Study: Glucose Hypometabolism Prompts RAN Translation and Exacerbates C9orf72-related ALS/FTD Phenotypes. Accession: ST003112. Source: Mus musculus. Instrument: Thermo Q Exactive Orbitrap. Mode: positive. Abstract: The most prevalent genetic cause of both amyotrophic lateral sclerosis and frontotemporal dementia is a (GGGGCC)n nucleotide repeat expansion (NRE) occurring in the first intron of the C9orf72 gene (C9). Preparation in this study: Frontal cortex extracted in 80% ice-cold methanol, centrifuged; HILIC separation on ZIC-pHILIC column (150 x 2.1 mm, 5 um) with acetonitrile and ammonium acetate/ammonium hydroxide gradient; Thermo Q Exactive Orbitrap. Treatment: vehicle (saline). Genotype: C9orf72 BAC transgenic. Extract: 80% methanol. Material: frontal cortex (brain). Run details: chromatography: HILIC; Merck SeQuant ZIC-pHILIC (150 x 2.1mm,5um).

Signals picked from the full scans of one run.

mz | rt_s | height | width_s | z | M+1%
202.179 | 216 | 3.2e5 | 31 | 1 | 15
280.226 | 216 | 2.9e5 | 53 | - | -
216.159 | 216 | 4.9e4 | 73 | - | -
190.158 | 216 | 2.4e4 | 58 | - | -
152.143 | 216 | 2.3e4 | 22 | - | -
112.112 | 217 | 7.8e4 | 182 | - | -
150.058 | 219 | 1.6e5 | 18 | - | -
206.153 | 219 | 6.1e4 | 30 | - | -
235.118 | 219 | 2.5e4 | 22 | - | -
137.070 | 220 | 7.9e4 | 29 | - | -
150.077 | 220 | 5.7e4 | 21 | - | -
224.127 | 220 | 3.8e4 | 46 | - | -
191.081 | 220 | 3.6e4 | 15 | - | -
127.050 | 220 | 3.4e4 | 163 | - | -
132.065 | 220 | 2.4e4 | 123 | - | -
167.092 | 221 | 3.1e5 | 20 | 1 | 9
143.117 | 221 | 6.3e4 | 25 | - | -
162.112 | 221 | 3.4e4 | 26 | - | -
123.051 | 223 | 9.8e4 | 11 | - | -
200.237 | 223 | 3.2e4 | 51 | - | -
218.153 | 223 | 2.4e4 | 119 | - | -
127.086 | 224 | 2.6e5 | 24 | 1 | 7
170.092 | 224 | 1.6e5 | 28 | - | -
134.071 | 224 | 4.2e4 | 37 | - | -
171.076 | 224 | 4.0e4 | 169 | - | -
169.058 | 224 | 2.6e4 | 15 | - | -
147.076 | 225 | 1.8e5 | 17 | - | -
186.185 | 225 | 8.6e4 | 83 | - | -
244.932 | 225 | 2.6e4 | 94 | - | -
141.102 | 227 | 2.9e5 | 35 | - | -
199.107 | 227 | 2.4e4 | 53 | - | -
126.127 | 228 | 4.2e5 | 31 | - | -
178.158 | 228 | 1.5e5 | 28 | 1 | 15
133.076 | 228 | 5.6e4 | 24 | - | -
169.097 | 228 | 5.1e4 | 89 | - | -
142.105 | 231 | 3.1e4 | 24 | - | -
211.126 | 232 | 5.6e4 | 88 | - | -
188.091 | 232 | 2.9e4 | 26 | - | -
127.131 | 233 | 4.0e4 | 28 | - | -
193.108 | 233 | 3.6e4 | 22 | - | -
100.039 | 237 | 4.7e4 | 91 | - | -
192.138 | 237 | 4.3e4 | 29 | - | -
140.070 | 237 | 3.7e4 | 88 | - | -
186.221 | 237 | 3.1e4 | 48 | - | -
266.210 | 240 | 3.0e5 | 41 | 1 | 16
152.106 | 240 | 3.5e4 | 35 | - | -
207.123 | 243 | 2.8e5 | 252 | - | -
118.122 | 243 | 1.8e5 | 22 | 1 | 9
140.081 | 243 | 8.6e4 | 19 | - | -
202.216 | 243 | 5.2e4 | 70 | - | -
86.023 | 243 | 3.1e4 | 82 | - | -
256.132 | 244 | 4.8e4 | 37 | - | -
122.547 | 244 | 2.6e4 | 22 | - | -
296.221 | 244 | 2.6e4 | 56 | - | -
302.195 | 246 | 4.1e4 | 49 | - | -
83.063 | 247 | 2.6e4 | 12 | - | -
120.055 | 251 | 1.3e5 | 38 | - | -
188.143 | 251 | 2.6e4 | 41 | - | -
164.143 | 252 | 2.5e5 | 31 | 1 | 12
170.081 | 252 | 5.8e4 | 22 | - | -
157.169 | 252 | 2.6e4 | 26 | - | -
136.112 | 254 | 1.2e5 | 37 | 1 | 13
246.242 | 254 | 3.9e4 | 73 | - | -
187.180 | 257 | 2.6e4 | 162 | - | -
174.148 | 258 | 8.7e4 | 26 | - | -
149.071 | 259 | 8.9e4 | 26 | - | -
252.195 | 261 | 1.5e5 | 45 | 1 | 19
329.214 | 261 | 3.5e4 | 27 | - | -
130.153 | 261 | 2.8e4 | 11 | - | -
328.211 | 265 | 1.7e5 | 30 | - | -
358.206 | 265 | 3.0e4 | 30 | - | -
130.153 | 266 | 5.3e4 | 12 | - | -
178.122 | 267 | 1.9e5 | 23 | 1 | 13
252.108 | 269 | 1.7e5 | 24 | 1 | 12
162.127 | 269 | 6.2e4 | 28 | - | -
217.154 | 269 | 2.9e4 | 47 | - | -
162.008 | 269 | 2.9e4 | 58 | - | -
167.081 | 270 | 7.8e4 | 16 | - | -
136.075 | 270 | 7.3e4 | 197 | - | -
122.060 | 270 | 5.4e4 | 31 | - | -
208.127 | 270 | 3.8e4 | 161 | - | -
121.051 | 270 | 3.0e4 | 8 | - | -
128.070 | 271 | 8.7e4 | 178 | - | -
131.165 | 271 | 2.8e4 | 22 | - | -
166.122 | 271 | 2.6e4 | 24 | - | -
130.155 | 273 | 5.9e4 | 15 | - | -
176.143 | 273 | 3.5e4 | 47 | - | -
94.065 | 274 | 3.5e4 | 165 | - | -
200.139 | 274 | 3.1e4 | 16 | - | -
131.156 | 275 | 4.0e4 | 22 | - | -
116.070 | 277 | 3.1e5 | 20 | 1 | 6
142.086 | 277 | 8.6e4 | 22 | - | -
130.154 | 278 | 7.4e4 | 23 | - | -
145.097 | 278 | 6.3e4 | 22 | - | -
186.127 | 278 | 4.0e4 | 36 | - | -
118.122 | 280 | 2.9e5 | 17 | - | -
393.296 | 280 | 2.6e4 | 20 | - | -
162.058 | 281 | 3.2e4 | 13 | - | -
156.998 | 281 | 3.0e4 | 15 | - | -
266.138 | 282 | 4.2e4 | 20 | - | -
194.153 | 284 | 1.9e5 | 32 | 1 | 16
319.064 | 284 | 6.5e4 | 15 | - | -
162.076 | 284 | 5.6e4 | 20 | - | -
174.185 | 284 | 5.3e4 | 33 | - | -
212.148 | 284 | 4.2e4 | 56 | - | -
322.909 | 284 | 3.6e4 | 156 | - | -
137.045 | 285 | 1.4e5 | 33 | - | -
244.153 | 285 | 8.5e4 | 21 | - | -
222.004 | 285 | 6.7e4 | 97 | - | -
206.991 | 285 | 4.7e4 | 145 | - | -
208.990 | 285 | 2.9e4 | 149 | - | -
297.082 | 286 | 1.9e5 | 15 | 1 | 10
174.127 | 286 | 9.1e4 | 192 | - | -
292.226 | 286 | 3.5e4 | 31 | - | -
284.163 | 288 | 6.9e4 | 37 | - | -
131.089 | 288 | 3.2e4 | 39 | - | -
264.158 | 288 | 3.0e4 | 29 | - | -
155.154 | 288 | 2.9e4 | 23 | - | -
252.129 | 288 | 2.4e4 | 11 | - | -
273.072 | 289 | 2.8e5 | 16 | 1 | 9
201.138 | 289 | 8.7e4 | 34 | - | -
132.076 | 289 | 4.5e4 | 159 | - | -
262.981 | 289 | 3.0e4 | 33 | - | -
279.080 | 290 | 4.4e4 | 16 | - | -
111.044 | 290 | 3.6e4 | 20 | - | -
185.114 | 290 | 2.8e4 | 123 | - | -
240.101 | 292 | 2.2e5 | 21 | 1 | 17
155.070 | 292 | 1.6e5 | 16 | 1 | 9
199.096 | 292 | 2.6e4 | 15 | - | -
314.180 | 293 | 5.7e4 | 17 | - | -
200.106 | 293 | 3.4e4 | 32 | - | -
232.168 | 294 | 7.4e4 | 29 | - | -
170.128 | 294 | 3.4e4 | 26 | - | -
377.144 | 296 | 7.9e4 | 19 | - | -
193.133 | 297 | 2.7e4 | 36 | - | -
210.112 | 298 | 1.1e5 | 44 | 1 | 13
152.070 | 298 | 7.4e4 | 68 | - | -
182.190 | 298 | 4.6e4 | 19 | - | -
148.112 | 298 | 3.1e4 | 17 | - | -
79.989 | 298 | 3.1e4 | 25 | - | -
184.107 | 298 | 2.7e4 | 58 | - | -
232.118 | 298 | 2.4e4 | 12 | - | -
250.179 | 299 | 8.9e4 | 33 | - | -
83.058 | 299 | 3.7e4 | 24 | - | -
230.084 | 299 | 3.3e4 | 8 | - | -
213.113 | 299 | 2.5e4 | 82 | - | -
293.169 | 301 | 1.2e5 | 18 | - | -
74.060 | 301 | 9.9e4 | 77 | - | -
139.017 | 301 | 4.8e4 | 29 | - | -
180.044 | 301 | 4.3e4 | 36 | - | -
248.163 | 301 | 4.2e4 | 56 | - | -
145.133 | 301 | 3.6e4 | 20 | - | -
168.945 | 301 | 3.4e4 | 99 | - | -
115.123 | 301 | 3.4e4 | 49 | - | -
329.004 | 301 | 3.0e4 | 21 | - | -
166.051 | 301 | 2.8e4 | 37 | - | -
138.066 | 301 | 2.7e4 | 129 | - | -
185.021 | 301 | 2.6e4 | 74 | - | -
204.122 | 301 | 2.4e4 | 62 | - | -
143.117 | 302 | 5.3e4 | 11 | - | -
136.050 | 302 | 5.1e4 | 9 | - | -
116.143 | 302 | 4.7e4 | 20 | - | -
111.091 | 302 | 4.1e4 | 11 | - | -
208.074 | 302 | 3.7e4 | 14 | - | -
190.122 | 302 | 3.7e4 | 26 | - | -
167.048 | 302 | 3.4e4 | 48 | - | -
173.091 | 302 | 3.4e4 | 10 | - | -
354.283 | 302 | 2.8e4 | 128 | - | -
372.076 | 303 | 2.6e5 | 12 | 1 | 18
248.169 | 303 | 2.1e5 | 160 | - | -
130.122 | 303 | 1.0e5 | 13 | - | -
218.211 | 303 | 9.7e4 | 31 | - | -
211.125 | 303 | 8.6e4 | 9 | - | -
188.127 | 303 | 8.3e4 | 14 | - | -
154.122 | 303 | 7.5e4 | 14 | - | -
415.265 | 303 | 6.9e4 | 12 | - | -
371.080 | 303 | 6.8e4 | 9 | - | -
223.058 | 303 | 5.3e4 | 69 | - | -
184.111 | 303 | 5.0e4 | 10 | - | -
176.139 | 303 | 4.8e4 | 10 | - | -
146.018 | 303 | 4.6e4 | 92 | - | -
135.055 | 303 | 3.6e4 | 21 | - | -
222.148 | 303 | 3.4e4 | 4 | - | -
190.107 | 303 | 3.3e4 | 50 | - | -
224.127 | 303 | 3.2e4 | 14 | - | -
775.481 | 304 | 1.1e5 | 5 | 2 | 109
643.404 | 304 | 1.0e5 | 6 | - | -
203.138 | 304 | 9.5e4 | 10 | - | -
753.970 | 304 | 9.5e4 | 4 | - | -
687.429 | 304 | 7.4e4 | 10 | - | -
567.359 | 304 | 6.5e4 | 6 | - | -
123.091 | 304 | 6.4e4 | 11 | - | -
819.506 | 304 | 6.3e4 | 6 | 2 | 123
842.021 | 304 | 4.7e4 | 13 | - | -
312.110 | 306 | 4.4e5 | 22 | - | -
102.127 | 306 | 4.4e5 | 10 | 1 | 4
293.102 | 306 | 1.4e5 | 23 | - | -
164.106 | 306 | 1.3e5 | 19 | - | -
124.112 | 306 | 8.8e4 | 18 | - | -
200.022 | 306 | 4.6e4 | 16 | - | -
